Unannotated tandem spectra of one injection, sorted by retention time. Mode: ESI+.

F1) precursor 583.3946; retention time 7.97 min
81.074	368
117.062	681
117.095	999
175.138	672
233.179	450
255.157	391
301.161	490
313.202	509
371.208	386
389.223	399
390.210	368
447.259	981
448.255	354
505.297	958
506.296	572
554.375	767
554.880	540
563.351	767
564.338	381

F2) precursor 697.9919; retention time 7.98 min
99.086	377
103.046	319
108.089	230
115.078	229
117.094	999
133.090	223
157.107	353
157.123	252
158.080	162
175.137	910
177.117	206
186.126	244
207.130	170
233.176	552
255.162	168
333.155	180
389.251	215
507.276	186
623.360	263
681.406	313
694.457	356
694.959	280

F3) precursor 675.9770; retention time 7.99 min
87.049	382
99.086	183
103.044	260
108.090	232
115.081	203
117.096	999
131.075	233
137.110	137
157.109	161
157.127	205
163.099	112
175.136	879
186.128	192
191.095	133
233.177	355
313.200	137
331.214	203
463.248	117
521.290	125
579.339	193
637.384	134
649.434	132

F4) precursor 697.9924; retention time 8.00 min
101.102	271
103.045	382
115.079	373
117.095	999
147.071	220
157.107	655
175.137	861
186.126	368
216.119	218
233.177	465
291.223	202
331.212	277
333.157	233
389.245	283
391.194	263
447.294	218
449.236	285
507.283	230
623.353	275
681.404	379
694.465	795
694.967	574

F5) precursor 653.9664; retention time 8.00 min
87.050	194
99.086	163
103.045	192
108.091	244
115.079	203
117.095	999
131.075	144
147.071	138
157.127	217
175.136	836
205.112	172
233.179	391
313.200	146
361.181	281
389.256	183
419.224	183
447.295	138
477.274	195
535.311	199
593.360	149
627.422	164
651.393	370

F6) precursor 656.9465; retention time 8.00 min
87.050	315
99.084	280
103.044	187
108.091	373
115.082	206
117.096	999
157.109	310
157.126	298
175.136	853
186.128	220
233.177	206
313.204	363
389.250	310
419.226	404
447.296	232
477.268	451
517.317	185
535.308	212
593.348	358
651.390	401
652.396	192
655.427	209

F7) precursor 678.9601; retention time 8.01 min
99.084	583
103.044	418
115.080	247
117.096	999
131.075	247
157.107	332
157.128	494
175.137	932
186.129	316
191.096	307
233.179	628
255.159	348
313.198	297
331.211	258
347.170	258
371.243	249
389.250	473
405.217	455
463.254	372
521.286	281
579.338	450
637.382	535

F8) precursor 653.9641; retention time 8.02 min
87.049	303
99.085	331
103.043	221
108.090	249
115.081	234
117.096	999
147.069	173
157.108	310
157.128	354
175.137	995
186.127	259
233.178	287
255.162	167
313.203	218
361.184	253
389.252	222
419.225	394
447.293	170
535.311	238
593.350	166
627.423	194
651.396	253

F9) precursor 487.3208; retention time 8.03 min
121.105	78
123.121	96
147.118	110
151.082	71
154.065	61
163.118	54
169.091	64
181.090	57
187.077	54
191.073	81
195.108	61
197.084	999
198.086	101
202.102	54
205.091	63
207.103	62
219.105	106
231.106	157
233.119	56
235.101	114
237.115	57
263.131	85

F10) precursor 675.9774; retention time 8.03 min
99.085	303
103.043	431
115.081	256
117.096	999
133.091	181
147.071	187
157.106	416
175.139	585
177.114	169
186.128	288
233.178	207
313.203	156
389.254	199
405.217	189
447.293	163
463.251	271
579.330	155
580.348	164
637.383	308
672.450	303
672.954	221
673.453	173

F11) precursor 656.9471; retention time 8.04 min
103.044	522
108.090	233
117.096	999
157.108	307
157.128	373
175.136	613
186.125	302
205.108	258
233.180	423
313.203	345
331.210	235
361.185	560
389.254	565
419.227	341
429.285	213
447.295	277
477.266	540
505.339	277
535.310	523
593.352	594
627.427	377
651.393	588

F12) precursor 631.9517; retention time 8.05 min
87.049	267
99.085	291
103.044	380
117.096	999
118.100	134
137.112	136
157.126	442
161.088	180
175.137	661
233.178	281
313.206	136
371.238	140
375.203	193
389.253	300
429.285	150
433.242	292
491.280	218
549.327	307
605.406	154
605.910	149
607.369	291
608.369	143

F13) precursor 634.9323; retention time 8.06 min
99.086	337
103.043	543
108.090	210
117.095	999
157.107	396
161.086	263
175.137	627
186.128	271
233.179	531
255.159	237
313.201	224
331.213	378
371.240	235
375.202	627
389.254	226
433.241	658
447.295	333
491.285	546
549.325	441
605.407	261
605.906	222
607.363	419

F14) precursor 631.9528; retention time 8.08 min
87.051	162
99.088	164
103.043	405
108.091	189
115.080	186
117.096	999
157.126	265
161.085	239
175.134	363
186.127	309
233.178	199
313.205	160
375.200	193
389.253	245
433.241	336
447.294	173
491.283	349
549.328	247
605.403	258
605.912	212
607.372	171
628.426	159

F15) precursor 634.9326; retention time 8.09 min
87.052	268
99.087	446
103.043	490
117.097	999
157.110	276
157.126	417
175.138	983
186.126	259
233.177	323
313.200	343
317.160	375
331.210	403
375.206	482
389.252	455
433.238	573
447.296	247
491.282	535
549.333	453
605.405	638
605.905	247
607.371	579
631.455	437

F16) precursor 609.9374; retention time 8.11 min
115.082	158
117.059	444
117.096	881
157.106	205
157.126	331
175.100	263
175.137	999
186.129	202
233.178	224
279.239	346
291.226	197
313.204	383
331.176	164
389.216	536
389.258	280
447.259	761
505.299	425
563.306	158
563.342	337
583.401	673
583.896	288
606.726	188

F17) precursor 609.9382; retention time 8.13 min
99.086	236
101.101	145
117.058	391
117.095	999
157.106	131
157.128	224
175.101	188
175.136	812
186.129	162
233.177	398
291.189	142
313.201	180
389.218	302
389.254	289
447.275	252
448.295	126
505.295	379
506.307	122
563.344	224
583.398	503
583.905	245
584.395	133

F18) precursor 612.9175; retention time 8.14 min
99.084	225
108.090	225
117.059	610
117.096	999
157.127	332
175.136	569
186.124	291
233.179	487
261.224	253
279.233	466
313.206	378
331.211	322
389.215	378
389.255	402
447.255	903
447.303	359
505.304	753
545.365	298
563.340	392
583.398	867
583.900	524
610.357	232

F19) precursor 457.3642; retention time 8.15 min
109.105	101
119.090	52
121.106	77
123.121	52
135.086	62
137.099	87
147.123	78
149.100	126
151.080	49
159.120	81
163.115	61
165.095	999
166.096	75
177.095	124
191.111	62
203.111	118
205.125	147
219.138	51
231.146	63
413.348	66
419.118	52
441.335	142

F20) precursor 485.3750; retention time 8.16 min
114.061	82
187.079	79
321.280	999
322.282	126
482.371	200
483.279	49
483.381	668

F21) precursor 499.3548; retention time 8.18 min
99.086	147
274.071	181
481.329	257
497.312	257
497.362	999

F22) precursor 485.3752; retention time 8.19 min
321.278	52
322.281	36
331.264	18
399.325	38
400.335	35
465.365	19
470.361	30
482.371	84
483.382	999

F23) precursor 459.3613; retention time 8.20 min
107.091	57
109.101	36
121.107	80
149.103	60
149.136	57
165.096	999
166.098	103
205.125	125
457.293	65
457.353	272

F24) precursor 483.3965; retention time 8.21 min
165.095	49
259.171	62
321.280	159
322.281	52
331.262	95
399.326	115
400.324	71
451.361	53
453.371	81
465.371	83
480.325	71
481.303	127
481.367	999

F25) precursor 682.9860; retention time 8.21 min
87.049	211
99.086	189
101.103	164
103.044	291
108.091	267
115.080	171
117.096	999
147.070	195
157.109	209
157.126	313
175.137	964
205.110	257
233.177	229
291.218	150
313.200	237
331.206	148
389.254	201
419.227	198
447.295	302
535.313	193
593.353	224
651.394	212

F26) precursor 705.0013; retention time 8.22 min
99.086	238
103.043	280
108.091	211
115.081	356
117.096	999
137.114	253
157.107	394
157.126	399
163.099	215
175.136	732
186.129	215
233.179	381
291.218	218
389.254	338
405.211	318
463.255	289
521.293	258
579.338	366
637.377	218
695.423	266
701.469	428
701.972	226

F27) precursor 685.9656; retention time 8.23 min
87.050	308
103.044	557
108.091	201
115.080	225
117.095	999
157.108	232
157.126	220
175.135	489
186.126	313
233.179	328
255.162	216
313.200	396
361.183	396
389.254	306
419.228	429
447.299	338
477.272	449
505.333	211
535.310	370
593.353	402
594.357	231
651.399	453

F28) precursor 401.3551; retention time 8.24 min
81.076	65
95.091	88
97.070	662
107.090	73
109.069	999
109.106	74
110.073	89
123.084	194
123.121	89
133.105	72
135.121	103
147.121	87
149.138	106
159.120	60
161.136	98
177.132	90
213.166	62
281.227	64
299.240	191
365.325	85
383.333	268
384.336	83

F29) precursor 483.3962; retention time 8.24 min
187.042	144
321.279	386
322.281	73
453.371	265
454.376	145
480.314	71
481.289	135
481.366	999

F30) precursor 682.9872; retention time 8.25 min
87.049	163
99.085	231
103.044	274
115.079	207
117.095	999
157.107	432
157.126	271
175.136	694
186.129	237
205.114	244
233.176	366
291.222	158
331.212	238
361.187	229
389.258	186
419.225	380
447.294	358
477.269	191
535.312	269
651.393	470
679.459	382
679.958	162

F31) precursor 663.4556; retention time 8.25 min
81.037	168
87.047	167
99.085	214
103.044	624
117.095	999
157.109	322
157.125	236
175.137	610
186.128	233
313.203	295
331.214	200
371.241	218
375.204	267
389.252	309
433.243	444
447.298	335
491.285	317
505.340	165
549.328	296
607.366	565
634.432	181
661.470	298

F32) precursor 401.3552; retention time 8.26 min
81.075	65
95.090	82
97.070	631
107.091	71
109.069	999
109.106	81
110.073	82
121.106	88
123.085	179
133.106	77
135.121	103
147.121	82
149.137	82
159.121	75
161.137	71
163.117	65
173.137	65
177.132	96
299.240	141
365.323	66
383.333	236
384.336	69

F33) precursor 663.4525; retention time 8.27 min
99.085	265
103.045	388
115.080	213
117.095	999
133.092	234
157.109	242
157.126	403
175.136	487
186.127	217
233.172	222
313.200	310
331.213	195
375.199	433
389.253	283
433.241	296
447.297	321
491.283	388
549.326	400
607.367	321
608.379	185
660.451	211
661.460	463

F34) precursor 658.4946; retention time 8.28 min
87.050	139
99.086	216
103.043	266
115.079	185
117.096	654
157.111	157
157.127	200
175.137	540
186.127	135
233.179	204
291.220	111
331.217	113
375.199	187
389.250	186
433.242	238
447.293	167
549.325	238
607.361	174
655.410	120
655.922	143
656.440	999
656.944	809

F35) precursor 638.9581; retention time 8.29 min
79.071	175
87.050	239
99.087	124
108.089	146
115.081	254
117.096	999
157.106	240
157.127	272
175.139	399
233.179	177
291.227	148
313.166	138
389.215	240
389.255	185
447.264	260
505.301	135
506.310	175
563.344	130
563.376	181
612.415	166
612.913	211
621.379	138

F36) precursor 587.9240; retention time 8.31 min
87.049	187
89.065	134
115.078	117
117.094	397
121.108	127
131.076	203
157.109	127
175.138	290
193.122	127
288.168	110
334.248	249
371.242	156
389.248	183
403.233	124
447.291	118
461.273	165
505.342	250
519.256	124
554.374	999
554.865	315
555.380	221
585.423	132

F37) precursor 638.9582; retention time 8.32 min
99.085	131
108.091	211
115.081	228
117.059	312
117.095	999
133.091	128
157.108	177
157.125	251
175.137	550
233.177	121
291.222	133
313.198	157
331.176	160
389.218	297
389.251	274
447.257	300
448.290	147
505.321	260
563.341	268
612.417	379
612.918	210
621.381	244

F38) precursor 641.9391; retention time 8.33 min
99.085	393
115.080	220
117.060	409
117.095	999
175.099	172
175.136	781
186.130	231
233.177	356
313.199	303
331.176	275
331.208	219
389.219	500
389.252	646
429.283	167
447.260	644
505.299	542
563.344	377
564.344	169
612.414	531
612.920	442
613.416	246
621.388	561

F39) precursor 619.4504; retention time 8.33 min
79.070	234
87.050	749
99.085	237
108.091	412
115.079	299
117.059	234
117.095	402
131.074	461
133.109	229
137.111	347
157.127	451
175.136	196
337.245	283
367.277	319
393.974	291
477.991	355
540.010	999
558.018	505
583.391	492
583.897	536
617.411	283
617.454	345

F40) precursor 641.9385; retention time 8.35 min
115.079	191
117.059	422
117.096	999
157.107	214
175.102	215
175.138	423
186.113	203
186.127	232
233.178	285
255.162	231
313.200	344
331.174	198
331.207	219
371.244	259
389.219	699
389.255	465
447.261	530
505.303	368
563.340	382
612.419	578
612.918	234
621.383	577

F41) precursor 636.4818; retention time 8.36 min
99.085	106
108.091	98
115.079	102
117.060	125
117.097	400
157.109	93
157.126	101
175.138	249
233.177	131
313.199	126
331.211	103
389.215	129
389.253	96
393.087	103
447.261	141
447.294	94
505.307	108
563.345	101
581.245	184
621.380	170
634.430	999
634.929	470

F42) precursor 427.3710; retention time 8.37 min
83.091	46
97.104	42
109.107	86
123.087	36
135.122	40
137.100	51
149.100	177
151.079	50
163.115	130
164.076	36
165.095	999
166.099	161
175.117	72
177.095	89
187.113	48
189.130	58
191.112	113
192.115	37
203.111	102
205.126	204
217.124	43
219.144	63

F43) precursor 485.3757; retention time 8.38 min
483.382	999

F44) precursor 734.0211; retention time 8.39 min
87.051	156
99.085	265
103.044	210
108.091	215
115.080	329
117.095	999
137.112	148
157.126	310
163.100	178
175.137	498
186.128	243
233.177	351
291.219	171
389.252	196
405.214	173
447.295	265
463.252	142
505.337	153
521.294	187
579.341	142
637.380	224
695.419	207

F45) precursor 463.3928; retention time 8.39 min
95.091	38
97.106	63
149.102	152
157.106	48
163.114	95
165.066	51
165.095	999
166.097	112
177.096	157
191.112	142
203.113	133
204.115	43
205.127	148
206.127	38
217.127	66
219.142	53
231.143	120
289.219	42
345.284	53
399.324	64
427.360	216
428.357	78

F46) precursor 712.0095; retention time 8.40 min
99.085	223
103.043	339
108.090	316
115.079	210
117.095	999
147.068	141
157.111	178
157.126	323
175.137	771
186.128	234
205.109	181
233.178	311
331.213	191
389.254	336
419.225	201
447.291	239
477.270	202
535.310	206
563.374	147
593.352	171
651.389	251
709.441	166

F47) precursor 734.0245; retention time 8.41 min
81.037	141
99.084	154
103.044	263
108.092	189
115.079	235
117.096	999
133.090	146
157.108	225
157.125	228
175.136	643
186.127	191
233.179	468
306.283	160
389.250	189
405.214	140
447.299	200
463.255	139
505.336	227
579.339	211
637.375	249
695.418	177
730.487	194

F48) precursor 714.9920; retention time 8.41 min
99.085	216
103.044	314
115.080	216
117.095	999
157.126	323
175.136	896
186.127	236
233.178	432
255.160	218
313.199	285
331.213	338
361.187	269
371.243	221
389.253	557
419.229	399
447.294	431
477.272	398
535.311	296
593.352	583
651.392	616
709.428	512
710.434	313

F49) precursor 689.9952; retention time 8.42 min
99.084	235
103.044	352
108.092	276
117.096	999
157.107	227
157.126	328
161.084	152
175.137	867
184.075	240
186.128	182
233.178	420
313.202	150
331.209	151
375.202	215
389.254	247
433.239	262
447.294	248
491.282	185
549.324	239
607.379	175
608.372	162
665.407	226

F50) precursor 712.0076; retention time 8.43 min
99.086	301
103.042	256
108.091	219
115.079	241
117.096	999
147.070	274
157.107	230
157.127	339
175.137	647
186.128	281
205.109	282
233.180	319
313.198	219
361.186	221
389.254	309
419.226	311
447.293	282
477.270	321
535.306	211
593.355	313
651.399	320
709.443	357

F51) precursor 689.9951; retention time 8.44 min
87.050	228
99.086	223
103.043	405
108.091	310
115.079	310
117.096	999
157.109	323
157.125	329
175.137	843
184.079	278
186.127	260
233.177	426
291.219	210
331.210	215
375.200	302
389.252	247
433.243	393
447.292	210
491.281	460
549.324	429
607.370	327
665.403	333

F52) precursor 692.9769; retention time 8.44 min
99.084	382
103.043	625
108.090	257
117.094	999
157.110	508
161.084	240
175.137	798
184.077	416
186.128	493
233.178	418
313.200	374
375.205	471
389.254	483
433.241	534
447.293	627
491.284	560
549.325	555
607.369	480
608.371	256
663.447	256
663.949	414
665.410	434

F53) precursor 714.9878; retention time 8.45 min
99.085	248
103.043	194
115.080	259
117.096	999
157.108	199
157.126	277
175.137	716
186.127	212
233.178	255
313.204	196
331.215	223
361.184	191
389.253	294
419.228	302
447.298	258
477.268	312
505.335	223
535.310	269
593.352	390
651.397	465
709.438	313
713.453	198

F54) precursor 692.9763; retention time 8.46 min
99.086	307
103.045	387
117.095	999
157.108	358
157.125	384
161.085	261
175.137	823
186.128	511
233.179	380
313.204	275
331.212	278
371.242	299
375.202	355
389.253	587
433.239	428
447.296	575
491.281	459
505.333	252
549.323	449
607.368	365
665.409	577
691.462	266

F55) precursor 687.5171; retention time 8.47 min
99.085	270
103.044	301
108.090	216
115.080	206
117.096	925
133.091	303
157.128	349
161.083	171
175.137	627
184.077	167
186.126	290
233.179	431
389.255	167
433.243	235
491.284	185
549.321	243
607.364	289
665.407	191
683.432	148
684.436	235
685.463	999
685.970	661

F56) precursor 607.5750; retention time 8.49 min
95.091	70
109.106	95
121.105	67
123.122	70
135.121	91
137.137	61
149.137	112
163.154	83
175.151	65
177.169	62
179.184	75
189.168	104
203.183	118
205.199	120
217.198	81
243.215	110
257.230	126
259.245	74
285.261	142
369.354	999
370.358	298
371.363	69

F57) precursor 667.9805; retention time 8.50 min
87.049	171
99.085	307
108.092	155
115.081	274
117.059	190
117.096	999
133.088	143
157.126	215
175.136	568
186.129	226
233.180	437
313.201	185
371.237	148
389.255	178
447.280	226
505.300	253
563.345	191
621.374	143
641.442	316
664.766	149
665.099	208
665.470	212

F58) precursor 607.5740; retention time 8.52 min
95.090	88
109.107	122
121.105	68
123.122	86
135.122	106
149.137	156
163.153	141
179.183	110
189.166	97
191.182	89
203.184	124
205.197	91
215.183	69
217.199	136
243.214	80
257.230	127
259.244	75
273.261	71
285.263	182
369.354	999
370.359	223
371.362	70

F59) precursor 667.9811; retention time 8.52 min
99.086	281
115.080	345
117.058	360
117.095	701
157.107	212
157.128	265
175.137	999
186.128	315
233.176	410
313.202	368
331.177	275
389.218	338
389.259	323
447.262	338
447.293	294
505.297	359
563.334	252
621.380	214
641.439	239
664.765	334
665.095	419
665.437	303

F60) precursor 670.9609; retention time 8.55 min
99.084	159
117.058	329
117.096	931
157.109	317
175.137	999
186.128	328
233.178	264
255.163	208
313.197	283
331.174	217
331.210	219
371.242	179
389.217	480
389.251	417
447.260	503
505.300	552
506.305	188
563.343	311
610.073	187
621.380	339
641.432	351
641.935	196

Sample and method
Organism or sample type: Mus musculus
MS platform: impact
Sample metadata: latitude and longitude as deposited: 32.84 N, 117.26 W; treatment: uninfected control; health: healthy; time: day 64 post-infection; method: LC-MS C18 positive ESI, maXis Impact; extract: 50% methanol; material: feces; infection phase: post
Accession: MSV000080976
